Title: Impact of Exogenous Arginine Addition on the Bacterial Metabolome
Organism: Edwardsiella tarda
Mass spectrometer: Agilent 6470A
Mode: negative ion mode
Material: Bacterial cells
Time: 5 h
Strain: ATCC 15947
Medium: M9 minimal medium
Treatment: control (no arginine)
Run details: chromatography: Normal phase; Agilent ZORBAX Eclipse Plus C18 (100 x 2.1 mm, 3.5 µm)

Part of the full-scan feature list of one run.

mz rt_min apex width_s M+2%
491.9948 9.53 2.2e6 3 -
610.2990 9.53 2.2e6 5 -
140.0748 9.53 2.1e6 5 -
565.3248 9.53 1.8e6 4 -
600.2918 9.53 1.5e6 8 -
552.2940 9.53 1.4e6 16 -
551.2588 9.53 1.3e6 3 -
650.3305 9.53 1.2e6 3 -
982.5434 9.53 1.1e6 5 -
645.4499 9.53 1.1e6 4 -
1071.5920 9.53 1.1e6 5 -
979.5535 9.53 1.0e6 2 -
905.5180 9.53 1.0e6 5 -
143.8310 9.53 9.8e5 7 -
115.9422 9.53 9.1e5 14 -
140.3257 9.53 7.5e5 2 -
144.0737 9.53 7.4e5 4 -
495.4755 9.54 6.6e6 7 -
465.2613 9.54 5.3e6 5 -
991.5547 9.54 4.6e6 3 -
495.0589 9.54 4.2e6 8 -
355.2484 9.54 3.8e6 5 -
124.0689 9.54 3.1e6 10 -
988.5553 9.54 3.1e6 3 -
618.3166 9.54 2.5e6 4 -
1056.5799 9.54 2.1e6 3 -
123.8226 9.54 1.9e6 5 -
595.1986 9.54 1.9e6 5 -
649.3465 9.54 1.7e6 4 -
492.4763 9.54 1.7e6 4 -
124.0719 9.54 1.6e6 8 -
148.0813 9.54 1.6e6 5 -
120.8180 9.54 1.5e6 6 -
476.2767 9.54 1.5e6 3 -
144.5774 9.54 1.5e6 7 -
1074.5891 9.54 1.5e6 3 -
126.5719 9.54 1.3e6 5 -
126.0295 9.54 1.2e6 21 -
1011.5719 9.55 4.7e6 10 30
123.0681 9.55 3.2e6 6 -
845.4943 9.55 2.5e6 7 -
649.2761 9.55 2.5e6 27 -
883.5117 9.55 2.2e6 3 -
572.2630 9.55 2.1e6 4 -
496.4729 9.55 1.6e6 4 -
1025.5863 9.55 1.6e6 6 -
123.0709 9.55 1.4e6 7 -
1072.5860 9.55 1.2e6 4 -
144.5808 9.55 1.0e6 4 -
148.0848 9.55 1.0e6 3 -
123.3191 9.55 8.0e5 5 -
126.5746 9.55 7.2e5 3 -
996.5593 9.56 6.5e6 6 17
942.5470 9.56 3.8e6 7 -
1028.5858 9.56 3.1e6 5 -
1014.5724 9.56 3.0e6 4 -
659.4659 9.56 2.3e6 23 -
492.0685 9.56 2.2e6 5 -
953.5138 9.56 1.9e6 3 -
974.5736 9.56 1.8e6 3 -
115.9535 9.56 1.6e6 4 -
140.0780 9.56 9.9e5 5 -
495.3066 9.56 6.5e6 5 -
919.5333 9.56 4.3e6 5 -
831.4808 9.56 3.2e6 14 -
119.8242 9.56 1.0e6 3 -
119.5732 9.57 3.3e6 5 -
109.0675 9.57 2.4e6 8 -
119.5758 9.57 1.5e6 4 -
267.2591 9.57 1.3e6 3 -
224.8476 9.58 2.6e6 19 -
270.2411 9.58 1.4e6 9 -
957.5969 9.58 1.2e6 2 -
131.9458 9.58 1.0e6 6 -
109.3138 9.60 2.9e6 33 -
936.5376 9.60 2.0e6 4 -
218.1288 9.60 1.6e6 8 -
130.9702 9.60 8.3e5 19 -
1307.7710 9.61 2.1e6 5 -
218.1343 9.61 1.2e6 6 -
558.2827 9.62 6.6e6 18 -
217.8776 9.62 4.0e6 11 -
437.7581 9.62 3.2e6 15 -
432.7663 9.62 2.8e6 18 -
1329.7508 9.62 2.4e6 6 -
871.0296 9.62 1.9e6 8 -
217.8843 9.62 1.8e6 14 -
381.2037 9.62 1.5e6 19 -
109.3163 9.62 1.4e6 31 -
267.2157 9.63 4.6e6 5 -
267.3094 9.63 3.9e6 4 -
961.4816 9.63 3.7e6 19 -
313.2382 9.63 1.2e6 8 -
267.2461 9.64 4.9e6 15 -
436.3096 9.64 4.2e6 19 -
267.2541 9.64 3.4e6 14 -
1029.4673 9.64 1.9e6 18 -
149.4281 9.64 1.1e6 8 -
311.2219 9.64 1.1e6 4 -
267.3180 9.65 4.7e6 6 -
